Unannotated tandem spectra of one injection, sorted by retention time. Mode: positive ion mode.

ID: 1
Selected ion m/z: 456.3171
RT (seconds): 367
# m/z  Relative
447.3267  1.00
327.1316  0.85
265.0369  0.79
109.0620  0.71
255.1622  0.71
337.0915  0.71
256.9949  0.70
365.1506  0.67
389.2549  0.65
153.0594  0.64

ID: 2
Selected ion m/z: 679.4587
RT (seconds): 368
# m/z  Relative
679.4590  1.00
676.8915  0.09
627.8387  0.09
365.1451  0.08
142.9373  0.08
343.1112  0.08
676.0736  0.08
677.4094  0.07
221.0576  0.07
338.1160  0.07

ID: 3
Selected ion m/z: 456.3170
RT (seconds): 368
# m/z  Relative
372.1746  1.00
215.1262  0.79
146.0186  0.77
329.2048  0.69
389.2462  0.61
447.2882  0.61
218.0554  0.60
223.0478  0.59
390.2631  0.59
218.9616  0.56

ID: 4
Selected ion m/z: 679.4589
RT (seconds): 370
# m/z  Relative
679.4549  1.00
371.1622  0.29
189.9950  0.19
298.1823  0.16
437.2016  0.16
584.7623  0.15
423.9406  0.15
677.4403  0.15
663.1360  0.14
521.2331  0.14

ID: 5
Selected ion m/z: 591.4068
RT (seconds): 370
# m/z  Relative
591.4099  1.00
358.8644  0.09
365.1277  0.09
371.1538  0.08
123.1170  0.08
165.0151  0.07
482.1306  0.07
352.1246  0.07
483.3026  0.06
189.1236  0.06

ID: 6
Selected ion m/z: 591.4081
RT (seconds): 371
# m/z  Relative
591.4082  1.00
477.2569  0.13
543.3280  0.12
249.1207  0.11
371.1666  0.11
101.9343  0.11
402.2235  0.10
589.4014  0.09
283.3453  0.09
589.3627  0.09

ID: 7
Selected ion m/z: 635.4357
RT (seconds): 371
# m/z  Relative
635.4385  1.00
248.9574  0.24
138.0329  0.23
151.8993  0.20
147.0691  0.19
429.3177  0.18
358.0654  0.18
633.3411  0.18
339.8450  0.18
267.2642  0.17

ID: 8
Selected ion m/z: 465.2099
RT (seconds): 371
# m/z  Relative
383.1524  1.00
203.0541  0.82
212.1298  0.79
400.9153  0.77
292.0959  0.76
419.1586  0.76
463.2773  0.73
307.0072  0.71
305.1929  0.68
401.1533  0.68

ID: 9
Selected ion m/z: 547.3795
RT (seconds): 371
# m/z  Relative
547.3820  1.00
494.1395  0.11
115.9626  0.11
545.3619  0.11
545.4317  0.10
238.0534  0.10
512.3286  0.10
343.7233  0.10
502.1354  0.09
210.9949  0.09

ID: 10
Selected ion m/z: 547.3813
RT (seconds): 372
# m/z  Relative
547.3846  1.00
115.9604  0.16
530.5759  0.15
249.9004  0.15
543.3047  0.15
144.0411  0.14
305.2242  0.14
395.4781  0.14
288.9679  0.13
362.1860  0.13

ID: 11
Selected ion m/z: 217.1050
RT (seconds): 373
# m/z  Relative
143.0736  1.00
115.0527  0.28
202.0767  0.17
128.0606  0.15
173.0963  0.15
132.0405  0.15
143.0229  0.13
178.0729  0.12
117.9536  0.04

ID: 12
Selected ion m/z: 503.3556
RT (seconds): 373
# m/z  Relative
503.3587  1.00
228.9690  0.23
141.1486  0.21
274.2002  0.21
259.1498  0.18
437.1764  0.18
371.1485  0.16
492.7467  0.16
396.2305  0.16
419.1737  0.16

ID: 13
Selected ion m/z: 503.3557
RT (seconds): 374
# m/z  Relative
503.3540  1.00
131.0772  0.36
140.9903  0.30
229.1016  0.26
424.1823  0.26
219.0263  0.26
235.0230  0.26
460.1723  0.25
255.1555  0.23
413.1786  0.23

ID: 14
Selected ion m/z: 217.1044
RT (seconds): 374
# m/z  Relative
143.0728  1.00
115.0539  0.26
176.0680  0.24
116.0548  0.23
134.0056  0.20
203.0853  0.19
128.0595  0.18
160.0418  0.17
201.0768  0.16
133.0680  0.16

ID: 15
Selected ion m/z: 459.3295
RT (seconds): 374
# m/z  Relative
459.3308  1.00
189.1700  0.14
293.9971  0.14
127.0726  0.14
291.1204  0.14
457.2821  0.14
365.1200  0.13
330.1949  0.13
199.0860  0.12
371.1586  0.12

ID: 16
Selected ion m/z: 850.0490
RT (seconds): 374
# m/z  Relative
807.9952  1.00
257.1065  0.47
243.9487  0.43
533.1143  0.43
197.9810  0.42
563.9423  0.42
248.9166  0.42
237.9613  0.40
623.2834  0.38
809.0118  0.38

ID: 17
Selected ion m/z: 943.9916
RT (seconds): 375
# m/z  Relative
134.9991  1.00
613.0500  0.89
731.1271  0.86
146.9991  0.82
607.0576  0.82
345.9150  0.80
908.3940  0.80
434.8700  0.79
859.7478  0.79
371.1526  0.75

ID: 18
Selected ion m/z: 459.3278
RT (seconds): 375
# m/z  Relative
459.3284  1.00
121.0637  0.38
348.1842  0.28
395.3239  0.24
203.1761  0.23
115.0749  0.22
259.9868  0.21
358.0730  0.20
420.1665  0.20
134.0978  0.19

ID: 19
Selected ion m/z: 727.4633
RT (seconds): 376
# m/z  Relative
727.4597  1.00
655.3632  0.24
419.3550  0.22
295.7607  0.20
383.1357  0.19
530.8696  0.19
240.8500  0.18
313.2673  0.18
350.2932  0.18
468.7339  0.17

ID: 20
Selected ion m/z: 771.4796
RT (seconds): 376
# m/z  Relative
771.4802  1.00
319.1388  0.43
224.9094  0.41
365.1657  0.41
612.8087  0.40
391.2150  0.39
244.1322  0.34
493.1490  0.34
626.2784  0.33
488.7302  0.31

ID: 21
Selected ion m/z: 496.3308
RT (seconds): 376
# m/z  Relative
496.3286  1.00
488.8622  0.23
411.1703  0.22
246.2421  0.21
288.0113  0.21
172.0766  0.21
464.7436  0.20
288.1566  0.18
365.1505  0.18
413.2515  0.18

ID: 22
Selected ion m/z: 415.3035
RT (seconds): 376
# m/z  Relative
415.3016  1.00
230.8553  0.19
373.0620  0.18
297.2798  0.16
149.0356  0.16
205.0158  0.16
371.1672  0.16
325.1976  0.15
137.0618  0.15
413.3173  0.15

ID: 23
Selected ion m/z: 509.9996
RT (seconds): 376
# m/z  Relative
401.1586  1.00
435.0817  0.75
227.0157  0.72
333.1927  0.68
354.2379  0.66
392.2195  0.62
358.1596  0.61
174.0167  0.58
372.1630  0.58
508.4438  0.58

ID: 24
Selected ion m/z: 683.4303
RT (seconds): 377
# m/z  Relative
683.4363  1.00
271.1456  0.15
475.8186  0.15
371.1665  0.15
144.8807  0.14
680.4614  0.14
372.1704  0.14
98.0337  0.14
158.9584  0.14
216.0934  0.14

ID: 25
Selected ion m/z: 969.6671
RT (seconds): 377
# m/z  Relative
969.6698  1.00
884.2730  0.10
301.1728  0.10
246.0703  0.10
675.0694  0.09
184.9696  0.09
288.9273  0.08
419.1674  0.08
383.1395  0.08
331.1829  0.08

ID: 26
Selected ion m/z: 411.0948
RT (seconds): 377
# m/z  Relative
371.1574  1.00
372.1589  0.48
371.1920  0.42
177.0200  0.41
171.1249  0.38
280.0615  0.33
130.1604  0.32
186.2115  0.32
222.9614  0.29
359.2715  0.29

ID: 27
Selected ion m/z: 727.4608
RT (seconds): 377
# m/z  Relative
727.4560  1.00
309.1941  0.37
363.0729  0.34
589.1451  0.33
220.0968  0.31
207.1443  0.30
657.3974  0.30
440.1653  0.30
375.2100  0.29
288.9239  0.28

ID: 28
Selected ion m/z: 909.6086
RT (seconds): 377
# m/z  Relative
549.9124  1.00
303.0928  0.91
382.8205  0.89
525.1388  0.82
371.2112  0.77
387.1510  0.77
659.1694  0.71
130.9837  0.70
861.3121  0.70
443.2733  0.68

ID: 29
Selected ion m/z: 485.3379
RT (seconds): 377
# m/z  Relative
383.1606  1.00
419.1769  0.99
401.1581  0.66
365.1385  0.63
437.1906  0.59
481.1737  0.46
344.8495  0.44
390.2500  0.44
282.9434  0.42
483.2629  0.42

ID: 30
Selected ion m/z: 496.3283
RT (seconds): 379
# m/z  Relative
496.3262  1.00
447.3011  0.17
356.3049  0.15
389.2579  0.14
319.2098  0.12
153.0175  0.12
220.1176  0.12
144.0721  0.10
347.1895  0.10
287.1707  0.10

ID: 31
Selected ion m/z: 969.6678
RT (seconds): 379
# m/z  Relative
969.6650  1.00
199.0101  0.07
923.1922  0.07
775.6786  0.06
150.9637  0.06
326.8506  0.06
483.3286  0.06
265.1015  0.06
295.9865  0.06
965.8544  0.05

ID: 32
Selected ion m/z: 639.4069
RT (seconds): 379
# m/z  Relative
639.4047  1.00
301.1436  0.14
636.4001  0.13
637.3695  0.09
363.1715  0.09
243.1132  0.08
287.1505  0.08
559.1172  0.08
295.0388  0.08
222.9852  0.08

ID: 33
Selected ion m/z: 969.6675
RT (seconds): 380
# m/z  Relative
969.6703  1.00
107.8845  0.08
344.8793  0.08
226.9467  0.08
637.6764  0.07
289.0797  0.07
774.1942  0.07
208.0909  0.07
459.7968  0.07
613.9770  0.07

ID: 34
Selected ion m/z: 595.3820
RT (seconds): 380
# m/z  Relative
595.3817  1.00
591.8927  0.17
215.1817  0.11
593.4024  0.10
439.5269  0.09
509.2741  0.09
510.2752  0.09
592.2409  0.08
171.0547  0.08
301.1419  0.08

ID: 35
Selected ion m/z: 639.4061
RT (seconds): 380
# m/z  Relative
639.4072  1.00
301.1385  0.47
312.2712  0.34
160.9951  0.33
179.0890  0.33
216.9341  0.31
551.0474  0.31
553.2877  0.30
636.3904  0.30
375.1987  0.29

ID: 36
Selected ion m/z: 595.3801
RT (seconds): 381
# m/z  Relative
595.3839  1.00
476.2534  0.17
250.8517  0.16
591.8943  0.15
219.0836  0.15
260.1250  0.15
592.4015  0.14
333.1529  0.14
371.1604  0.14
507.1703  0.14

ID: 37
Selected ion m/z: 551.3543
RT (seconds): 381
# m/z  Relative
551.3568  1.00
307.1120  0.16
465.2477  0.15
291.2157  0.11
155.0665  0.10
518.8430  0.10
287.1391  0.09
215.0926  0.09
186.0894  0.09
127.0344  0.08

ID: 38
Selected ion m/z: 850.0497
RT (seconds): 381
# m/z  Relative
807.9973  1.00
726.6835  0.28
809.0093  0.28
360.1136  0.27
693.9775  0.27
102.0693  0.25
288.9174  0.25
544.1545  0.25
413.2193  0.23
781.0599  0.23

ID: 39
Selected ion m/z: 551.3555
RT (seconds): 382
# m/z  Relative
551.3563  1.00
465.2469  0.26
171.0587  0.20
172.0740  0.18
424.4981  0.18
288.0147  0.17
186.0932  0.17
547.8516  0.17
188.0568  0.16
453.9769  0.16

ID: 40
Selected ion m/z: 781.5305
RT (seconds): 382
# m/z  Relative
781.5287  1.00
371.1525  0.13
283.0205  0.10
358.0391  0.09
419.1472  0.08
372.1361  0.08
552.6698  0.08
553.8495  0.08
281.1552  0.07
693.9958  0.07

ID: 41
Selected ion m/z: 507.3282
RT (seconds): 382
# m/z  Relative
507.3258  1.00
505.3164  0.20
288.1465  0.15
217.0894  0.14
172.1028  0.14
325.1582  0.13
157.0171  0.13
227.1746  0.12
275.3122  0.12
171.0651  0.12

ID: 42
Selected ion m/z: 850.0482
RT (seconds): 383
# m/z  Relative
807.9940  1.00
675.9869  0.32
782.5322  0.28
277.9339  0.27
610.5935  0.22
761.0644  0.22
809.0080  0.19
320.9191  0.19
407.1364  0.18
420.4195  0.18

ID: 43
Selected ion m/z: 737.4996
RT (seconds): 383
# m/z  Relative
737.5016  1.00
539.1423  0.03
101.9826  0.03
102.0630  0.03
295.2030  0.03
272.1607  0.03
311.0835  0.03
577.1108  0.03
382.1624  0.03
499.4141  0.03

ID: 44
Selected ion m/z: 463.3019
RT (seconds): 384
# m/z  Relative
463.3017  1.00
377.1986  0.17
365.1391  0.15
296.2093  0.13
240.9890  0.13
353.0477  0.12
149.0501  0.12
227.0726  0.12
247.1612  0.11
331.2120  0.11

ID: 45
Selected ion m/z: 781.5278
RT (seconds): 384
# m/z  Relative
781.5287  1.00
360.9032  0.17
358.1332  0.17
265.2215  0.16
371.1576  0.15
693.9719  0.15
779.1306  0.15
180.9664  0.15
161.0152  0.15
750.1987  0.14

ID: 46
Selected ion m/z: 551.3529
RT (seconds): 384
# m/z  Relative
551.3589  1.00
548.3688  0.86
260.1409  0.59
311.2906  0.58
140.1078  0.57
323.7528  0.57
124.0795  0.55
397.9598  0.55
489.2451  0.55
470.2174  0.54

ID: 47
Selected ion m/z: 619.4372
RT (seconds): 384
# m/z  Relative
619.4391  1.00
371.1576  0.22
379.1645  0.15
617.4172  0.15
396.2464  0.14
560.3135  0.13
575.4003  0.13
356.1998  0.13
475.2372  0.13
270.9570  0.12

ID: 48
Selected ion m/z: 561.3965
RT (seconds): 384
# m/z  Relative
561.3964  1.00
173.1409  0.42
559.3387  0.33
118.1007  0.31
533.1603  0.28
505.1326  0.28
540.4601  0.28
372.1706  0.26
373.1504  0.26
459.2080  0.26

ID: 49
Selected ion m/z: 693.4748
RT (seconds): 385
# m/z  Relative
693.4741  1.00
489.2058  0.03
492.3010  0.03
169.1649  0.03
289.1441  0.03
382.9724  0.03
176.9699  0.03
349.9731  0.03
611.5385  0.03
332.9822  0.03

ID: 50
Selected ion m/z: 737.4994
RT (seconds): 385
# m/z  Relative
737.5029  1.00
352.2181  0.14
372.1608  0.14
480.8293  0.13
585.4274  0.11
406.1653  0.10
674.5272  0.10
514.1010  0.10
701.4586  0.09
644.0756  0.09

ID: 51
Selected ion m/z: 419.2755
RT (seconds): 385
# m/z  Relative
419.2765  1.00
358.1636  0.19
369.2354  0.16
143.0611  0.15
112.0441  0.13
355.1528  0.13
293.1518  0.13
171.0597  0.12
119.0783  0.12
135.0028  0.12

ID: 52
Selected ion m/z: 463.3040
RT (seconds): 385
# m/z  Relative
463.3007  1.00
383.1544  0.36
385.2835  0.35
186.1220  0.29
365.1369  0.29
217.9790  0.26
316.7682  0.24
299.0973  0.23
377.2024  0.23
403.1583  0.23

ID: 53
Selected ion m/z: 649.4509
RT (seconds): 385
# m/z  Relative
649.4498  1.00
566.9006  0.07
304.1093  0.06
214.9803  0.06
482.3144  0.05
542.7626  0.05
626.3585  0.05
173.1227  0.05
371.1602  0.05
428.4668  0.05

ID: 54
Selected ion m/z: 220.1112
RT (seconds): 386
# m/z  Relative
143.0717  1.00
183.9696  0.41
115.0553  0.40
162.0981  0.34
176.0550  0.34
204.0851  0.32
116.0603  0.30
178.0996  0.27
204.1078  0.25
179.0731  0.24

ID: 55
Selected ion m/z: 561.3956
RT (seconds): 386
# m/z  Relative
561.3956  1.00
512.3290  0.31
371.1847  0.27
533.9836  0.27
171.0912  0.24
312.3276  0.22
526.3715  0.22
529.2935  0.21
372.1656  0.20
383.1476  0.19

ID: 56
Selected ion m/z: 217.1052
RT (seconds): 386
# m/z  Relative
143.0725  1.00
154.0658  0.30
199.1283  0.27
138.9605  0.25
201.9779  0.19

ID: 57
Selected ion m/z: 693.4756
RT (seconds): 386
# m/z  Relative
693.4756  1.00
371.1474  0.11
284.9627  0.10
688.0759  0.09
271.9147  0.09
401.1787  0.09
487.1434  0.09
426.1403  0.08
371.1784  0.08
525.7736  0.07

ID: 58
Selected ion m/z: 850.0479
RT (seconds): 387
# m/z  Relative
807.9980  1.00
703.4105  0.38
808.9952  0.36
127.9920  0.34
675.3752  0.34
319.9538  0.28
581.7344  0.27
675.9786  0.27
543.9781  0.26
185.9595  0.25

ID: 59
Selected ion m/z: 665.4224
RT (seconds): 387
# m/z  Relative
665.4177  1.00
663.4639  0.83
581.8256  0.21
662.4292  0.20
283.2719  0.20
235.0811  0.19
311.3013  0.19
357.2488  0.19
231.9424  0.18
218.0878  0.18

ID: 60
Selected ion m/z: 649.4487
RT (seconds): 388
# m/z  Relative
649.4501  1.00
371.1501  0.07
331.1650  0.05
369.7021  0.05
107.9673  0.04
165.0151  0.04
644.2574  0.04
647.5707  0.04
345.2422  0.04
530.6084  0.04

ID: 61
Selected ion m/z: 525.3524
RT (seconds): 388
# m/z  Relative
525.3494  1.00
341.1232  0.17
281.1686  0.14
111.1190  0.12
451.3728  0.12
495.2607  0.11
228.9300  0.11
368.1768  0.11
350.2225  0.11
183.0825  0.10

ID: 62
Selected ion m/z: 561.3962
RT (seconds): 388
# m/z  Relative
561.3992  1.00
156.0808  0.09
507.0178  0.09
133.0925  0.09
303.1000  0.08
558.8401  0.08
542.6466  0.08
145.0103  0.08
333.1783  0.08
526.3395  0.08

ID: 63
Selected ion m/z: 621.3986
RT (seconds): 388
# m/z  Relative
621.4062  1.00
619.4381  0.96
468.2344  0.44
619.3220  0.44
546.1295  0.38
219.0058  0.36
572.9825  0.35
548.0801  0.33
226.2487  0.31
297.0630  0.31

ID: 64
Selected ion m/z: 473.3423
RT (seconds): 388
# m/z  Relative
161.1239  1.00
245.9956  0.81
124.0818  0.79
367.1540  0.71
250.0013  0.66
306.8225  0.65
383.1593  0.62
414.2719  0.62
115.0770  0.59
365.1507  0.59

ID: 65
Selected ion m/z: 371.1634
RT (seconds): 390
# m/z  Relative
324.3237  1.00
132.8882  0.47
369.4495  0.46
268.2642  0.42
165.0841  0.39
159.0840  0.38
145.1037  0.32
339.1483  0.30
328.7210  0.28
132.8423  0.25

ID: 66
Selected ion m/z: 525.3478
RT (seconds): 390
# m/z  Relative
525.3543  1.00
198.1296  0.09
227.0277  0.08
480.3754  0.08
374.9481  0.07
371.2497  0.07
309.0718  0.07
435.2889  0.07
457.1333  0.07
226.2067  0.06

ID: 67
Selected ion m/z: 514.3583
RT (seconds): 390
# m/z  Relative
389.2455  1.00
447.2872  0.84
505.3270  0.50
195.0626  0.49
233.1715  0.49
247.0947  0.43
339.6690  0.43
371.1594  0.43
430.2999  0.43
220.0703  0.40

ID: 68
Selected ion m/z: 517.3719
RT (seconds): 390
# m/z  Relative
517.3696  1.00
324.0036  0.10
505.5219  0.08
331.2084  0.07
313.2054  0.07
371.1694  0.07
278.9436  0.07
197.1167  0.06
211.0413  0.06
447.2938  0.06

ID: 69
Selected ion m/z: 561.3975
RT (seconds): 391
# m/z  Relative
561.3970  1.00
281.1018  0.04
264.1209  0.03
306.2997  0.03
553.8683  0.03
401.1387  0.03
107.9652  0.03
105.9992  0.03
404.0500  0.03
519.5940  0.03

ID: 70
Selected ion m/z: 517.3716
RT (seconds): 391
# m/z  Relative
517.3711  1.00
133.0672  0.03
404.3981  0.03
323.0549  0.03
273.1073  0.03
173.1174  0.03
317.1579  0.03
179.0145  0.03
448.6620  0.02
174.0719  0.02

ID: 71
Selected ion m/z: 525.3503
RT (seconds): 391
# m/z  Relative
525.3484  1.00
339.1996  0.11
522.3333  0.10
307.1328  0.10
237.8662  0.10
99.9427  0.09
347.1748  0.08
474.7081  0.08
495.3217  0.08
139.0731  0.08

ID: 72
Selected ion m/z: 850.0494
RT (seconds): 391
# m/z  Relative
808.0032  1.00
213.0091  0.30
495.9243  0.29
443.0348  0.29
677.7979  0.28
156.9847  0.28
638.9391  0.25
319.9394  0.25
462.2199  0.24
584.0070  0.24

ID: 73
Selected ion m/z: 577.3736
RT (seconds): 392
# m/z  Relative
575.4125  1.00
574.4221  0.39
201.0821  0.34
343.3323  0.30
191.0334  0.27
283.2550  0.27
423.1665  0.26
558.7271  0.26
316.0954  0.25
415.3257  0.25

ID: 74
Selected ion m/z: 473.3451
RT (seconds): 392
# m/z  Relative
473.3439  1.00
105.9520  0.05
117.0540  0.05
397.9756  0.04
327.7761  0.04
380.0796  0.04
104.8547  0.04
181.0574  0.04
464.1473  0.04
470.3296  0.04

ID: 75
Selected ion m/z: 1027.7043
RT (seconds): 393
# m/z  Relative
1027.7128  1.00
312.7108  0.24
340.1591  0.24
407.3531  0.20
306.8467  0.18
451.1484  0.15
791.1150  0.15
451.2372  0.15
545.7664  0.15
879.2673  0.15

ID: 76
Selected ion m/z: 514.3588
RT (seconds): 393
# m/z  Relative
313.2009  1.00
372.1590  1.00
245.0411  0.98
505.2895  0.98
217.1099  0.94
425.1421  0.94
437.0891  0.94
483.2367  0.94
121.0979  0.92
175.1344  0.92

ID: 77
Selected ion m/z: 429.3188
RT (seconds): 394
# m/z  Relative
429.3196  1.00
311.2930  0.15
177.1286  0.07
407.1321  0.06
364.9487  0.06
202.1050  0.06
327.7400  0.06
392.1798  0.06
268.2542  0.05
339.2213  0.05

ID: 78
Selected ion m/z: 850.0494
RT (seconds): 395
# m/z  Relative
808.0020  1.00
245.9422  0.32
675.9914  0.26
471.1844  0.21
175.9887  0.21
808.9920  0.20
162.0168  0.18
503.1436  0.17
123.9885  0.16
328.9554  0.16

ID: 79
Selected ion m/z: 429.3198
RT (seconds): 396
# m/z  Relative
429.3204  1.00
311.2957  0.11
213.0119  0.07
403.2140  0.07
125.0947  0.06
96.0847  0.05
321.9467  0.05
210.0188  0.05
271.0421  0.05
232.9891  0.05

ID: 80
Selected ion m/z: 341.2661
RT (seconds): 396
# m/z  Relative
341.2655  1.00
197.1501  0.44
240.2387  0.42
198.0342  0.34
107.9692  0.32
131.0225  0.31
337.2229  0.25
339.0858  0.24
191.1131  0.07
339.2838  0.05

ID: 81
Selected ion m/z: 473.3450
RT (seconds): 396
# m/z  Relative
473.3485  1.00
175.0422  0.28
196.0868  0.28
404.1898  0.23
105.0729  0.22
285.1472  0.20
292.0210  0.20
365.1466  0.19
147.0811  0.18
419.2530  0.18

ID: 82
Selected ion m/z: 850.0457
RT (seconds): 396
# m/z  Relative
808.0101  1.00
807.9740  0.57
319.0605  0.40
337.9433  0.34
372.1782  0.32
247.0829  0.30
254.9949  0.30
300.0375  0.30
257.1064  0.29
436.7479  0.29

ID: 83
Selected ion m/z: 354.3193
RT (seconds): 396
# m/z  Relative
237.0901  1.00
97.0489  0.90
101.0621  0.88
254.2422  0.88
295.1995  0.82
148.1136  0.80
286.2709  0.65
194.1046  0.61
267.1470  0.57
273.8905  0.35

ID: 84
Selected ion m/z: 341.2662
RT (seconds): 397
# m/z  Relative
341.2700  1.00
211.0961  0.53
121.0848  0.38
160.0317  0.29
197.0552  0.27
122.9028  0.19
339.3352  0.07

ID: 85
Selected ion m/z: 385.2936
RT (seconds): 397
# m/z  Relative
385.2922  1.00
308.2395  0.18
201.1301  0.16
308.2639  0.16
337.2083  0.16
197.0803  0.15
271.1536  0.14
311.2309  0.14
120.0816  0.14
264.8748  0.14

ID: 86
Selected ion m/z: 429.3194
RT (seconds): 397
# m/z  Relative
429.3144  1.00
311.2997  0.35
226.9407  0.21
148.0386  0.21
392.7281  0.19
98.1028  0.19
208.9530  0.19
130.1219  0.18
224.9302  0.18
184.9967  0.17

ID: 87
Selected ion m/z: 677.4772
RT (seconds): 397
# m/z  Relative
677.4780  1.00
95.0864  0.12
166.0829  0.11
226.9527  0.11
227.1566  0.11
637.1636  0.10
409.8073  0.10
123.9443  0.10
236.1778  0.10
463.0674  0.09

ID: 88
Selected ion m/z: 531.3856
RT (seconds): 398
# m/z  Relative
531.3799  1.00
340.1643  0.38
497.7963  0.29
138.0937  0.28
121.0607  0.25
485.3436  0.24
342.2636  0.23
411.3116  0.23
383.1630  0.22
224.1041  0.22

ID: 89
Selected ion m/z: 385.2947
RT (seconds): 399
# m/z  Relative
385.2934  1.00
205.0471  0.27
221.1492  0.25
382.3413  0.25
324.3152  0.19
110.9532  0.18
271.1536  0.17
332.1580  0.12
179.0543  0.09

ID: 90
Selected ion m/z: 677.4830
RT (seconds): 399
# m/z  Relative
677.4832  1.00
557.3022  0.43
420.1052  0.35
390.2156  0.34
675.1729  0.34
252.2626  0.32
568.0095  0.32
363.3233  0.30
401.2381  0.30
674.7179  0.30

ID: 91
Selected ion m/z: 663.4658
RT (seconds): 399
# m/z  Relative
663.4576  1.00
325.1796  0.22
661.4147  0.19
218.8436  0.18
569.4763  0.16
312.3027  0.15
368.2032  0.15
335.9923  0.14
371.1629  0.14
247.1987  0.14

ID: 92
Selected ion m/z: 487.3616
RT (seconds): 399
# m/z  Relative
487.3621  1.00
383.1512  0.14
368.1421  0.13
419.1821  0.13
374.2237  0.13
383.1941  0.13
158.9734  0.12
425.2939  0.12
258.0903  0.12
421.1706  0.12

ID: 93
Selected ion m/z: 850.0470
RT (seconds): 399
# m/z  Relative
807.9973  1.00
675.9955  0.55
808.9769  0.51
810.0251  0.51
371.1613  0.46
395.1971  0.43
389.1823  0.39
478.1399  0.39
270.9701  0.38
432.8757  0.37

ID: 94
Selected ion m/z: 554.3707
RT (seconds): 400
# m/z  Relative
554.3756  1.00
551.3464  0.22
502.2514  0.20
123.9465  0.17
131.0817  0.16
132.0474  0.15
312.2922  0.15
216.9399  0.15
464.3061  0.15
429.1570  0.14

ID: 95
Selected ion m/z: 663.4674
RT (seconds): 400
# m/z  Relative
663.4670  1.00
395.1814  0.39
661.5341  0.18
413.1786  0.17
378.2543  0.16
609.3891  0.16
264.8683  0.15
626.3582  0.15
312.9081  0.14
282.1138  0.14

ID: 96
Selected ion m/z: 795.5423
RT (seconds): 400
# m/z  Relative
795.5364  1.00
780.5590  0.43
682.8021  0.40
679.4309  0.39
762.4431  0.37
771.3611  0.37
578.6897  0.36
601.0603  0.35
226.9467  0.33
233.9045  0.32

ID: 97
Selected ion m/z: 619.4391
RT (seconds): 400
# m/z  Relative
619.4390  1.00
356.9628  0.14
457.1630  0.13
554.3555  0.12
611.9516  0.11
235.9087  0.11
616.3651  0.11
235.9301  0.10
258.8296  0.10
582.3294  0.10

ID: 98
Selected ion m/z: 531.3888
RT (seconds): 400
# m/z  Relative
531.3843  1.00
177.1446  0.27
357.9299  0.23
271.1471  0.21
529.4092  0.18
133.0878  0.18
307.1537  0.17
342.2673  0.17
216.9252  0.16
255.1349  0.16

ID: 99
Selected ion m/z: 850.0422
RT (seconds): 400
# m/z  Relative
808.0004  1.00
808.9905  0.90
543.9421  0.53
288.8902  0.43
675.9964  0.43
228.9601  0.42
537.0001  0.42
515.3154  0.41
830.8102  0.41
478.0487  0.40

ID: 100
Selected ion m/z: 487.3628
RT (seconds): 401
# m/z  Relative
487.3619  1.00
188.8828  0.46
279.0200  0.46
311.3047  0.44
181.0467  0.43
365.1453  0.43
154.0682  0.43
355.2351  0.41
314.0392  0.36
207.0671  0.35

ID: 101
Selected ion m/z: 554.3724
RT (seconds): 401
# m/z  Relative
554.3693  1.00
551.6268  0.09
119.0978  0.07
167.1723  0.07
453.9726  0.07
552.3735  0.07
160.0846  0.06
552.3095  0.06
119.9595  0.06
129.9857  0.05

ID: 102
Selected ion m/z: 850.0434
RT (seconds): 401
# m/z  Relative
807.9952  1.00
544.0056  0.29
460.0315  0.25
501.3601  0.25
550.2440  0.25
299.1418  0.22
779.5472  0.22
543.9689  0.21
407.9198  0.21
452.9639  0.20

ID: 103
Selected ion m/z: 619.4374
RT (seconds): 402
# m/z  Relative
619.4409  1.00
129.9902  0.32
420.7215  0.28
427.8097  0.27
175.1423  0.27
321.2400  0.26
585.3640  0.25
616.5490  0.25
311.1747  0.24
296.1270  0.23

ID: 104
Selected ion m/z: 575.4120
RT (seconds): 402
# m/z  Relative
575.4151  1.00
174.9369  0.12
246.1141  0.10
415.1958  0.10
266.8186  0.09
135.0027  0.09
540.3676  0.09
389.1706  0.09
271.0127  0.09
213.0497  0.08

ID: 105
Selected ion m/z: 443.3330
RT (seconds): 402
# m/z  Relative
443.3385  1.00
440.1028  0.41
375.1716  0.38
241.9911  0.38
276.9990  0.38
171.0104  0.35
401.1744  0.35
399.1320  0.32
303.0197  0.31
323.2337  0.31

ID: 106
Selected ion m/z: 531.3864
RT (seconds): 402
# m/z  Relative
531.3828  1.00
170.9584  0.19
114.0608  0.19
529.8198  0.19
418.7357  0.17
505.9739  0.16
165.0943  0.16
275.1008  0.15
204.0991  0.14
303.9251  0.14

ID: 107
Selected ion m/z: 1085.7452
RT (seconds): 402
# m/z  Relative
1085.7509  1.00
474.8945  0.34
415.1836  0.31
158.9657  0.27
207.9989  0.27
181.8993  0.26
548.9468  0.26
983.5264  0.26
214.9656  0.23
265.9708  0.23

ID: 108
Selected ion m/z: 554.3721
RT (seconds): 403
# m/z  Relative
554.3675  1.00
259.1529  0.10
463.2685  0.09
329.1972  0.09
520.9191  0.09
193.0799  0.09
448.2654  0.09
215.1143  0.08
231.1637  0.08
127.9468  0.08

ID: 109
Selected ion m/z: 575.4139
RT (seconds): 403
# m/z  Relative
575.4155  1.00
573.3726  0.20
513.2794  0.16
572.3198  0.12
543.4113  0.12
555.2177  0.12
528.6245  0.11
353.3616  0.11
394.2044  0.10
144.9286  0.10

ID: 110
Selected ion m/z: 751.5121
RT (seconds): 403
# m/z  Relative
751.5092  1.00
372.4430  0.26
662.6691  0.26
712.3810  0.26
227.1235  0.25
468.1908  0.23
291.8916  0.22
710.4106  0.22
439.0801  0.21
673.4154  0.21

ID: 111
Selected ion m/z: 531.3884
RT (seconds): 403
# m/z  Relative
531.3903  1.00
290.0379  0.11
296.0481  0.11
175.1316  0.11
117.0900  0.10
95.1271  0.10
163.0190  0.09
449.1635  0.09
529.3386  0.09
179.0037  0.09

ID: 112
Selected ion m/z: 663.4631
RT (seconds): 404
# m/z  Relative
663.4645  1.00
661.8957  0.06
319.9035  0.06
296.8945  0.05
128.9597  0.05
473.6978  0.05
493.4492  0.05
627.9236  0.05
318.1047  0.05
333.1815  0.05

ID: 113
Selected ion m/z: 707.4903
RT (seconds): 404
# m/z  Relative
707.4860  1.00
529.8013  0.19
562.3504  0.17
371.1651  0.16
579.9826  0.16
339.0345  0.15
167.0050  0.15
471.0160  0.14
543.0913  0.14
552.0942  0.13

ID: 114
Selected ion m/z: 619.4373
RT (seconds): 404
# m/z  Relative
619.4387  1.00
174.0193  0.11
617.3199  0.11
261.1111  0.11
364.3065  0.10
107.9672  0.10
309.3271  0.10
454.5451  0.10
351.9489  0.09
616.6871  0.09

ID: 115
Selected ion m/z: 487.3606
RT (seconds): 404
# m/z  Relative
487.3601  1.00
365.1429  0.25
292.9264  0.19
190.1403  0.19
445.2954  0.16
140.9524  0.15
220.9391  0.15
428.0072  0.15
225.8684  0.14
165.0891  0.13

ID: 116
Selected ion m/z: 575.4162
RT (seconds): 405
# m/z  Relative
575.4137  1.00
257.0681  0.39
371.1690  0.38
234.7514  0.36
273.0771  0.36
312.1514  0.34
528.2815  0.34
573.3585  0.34
172.9157  0.33
284.1767  0.32

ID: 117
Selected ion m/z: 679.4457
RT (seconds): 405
# m/z  Relative
676.4595  1.00
677.4797  0.91
450.5229  0.74
643.4286  0.72
677.4406  0.71
675.4304  0.69
385.1719  0.68
172.0922  0.66
267.1047  0.65
331.1539  0.65

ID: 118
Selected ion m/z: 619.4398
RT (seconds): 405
# m/z  Relative
619.4415  1.00
529.5541  0.04
333.1672  0.04
511.1939  0.04
616.3808  0.03
591.7859  0.03
142.0581  0.03
183.1173  0.03
554.6459  0.03
334.2288  0.03

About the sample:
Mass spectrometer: maXis
Study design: Spectral library of NIH Natural Product Library compounds, each acquired as a single pure compound at 10 µM in methanol by LC-MS/MS. There is no biological comparison; the runs serve as reference spectra.
Run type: standard
Material: natural product library compound MLS001162662
Method: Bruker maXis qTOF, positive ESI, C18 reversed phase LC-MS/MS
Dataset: NIH Natural Products Library
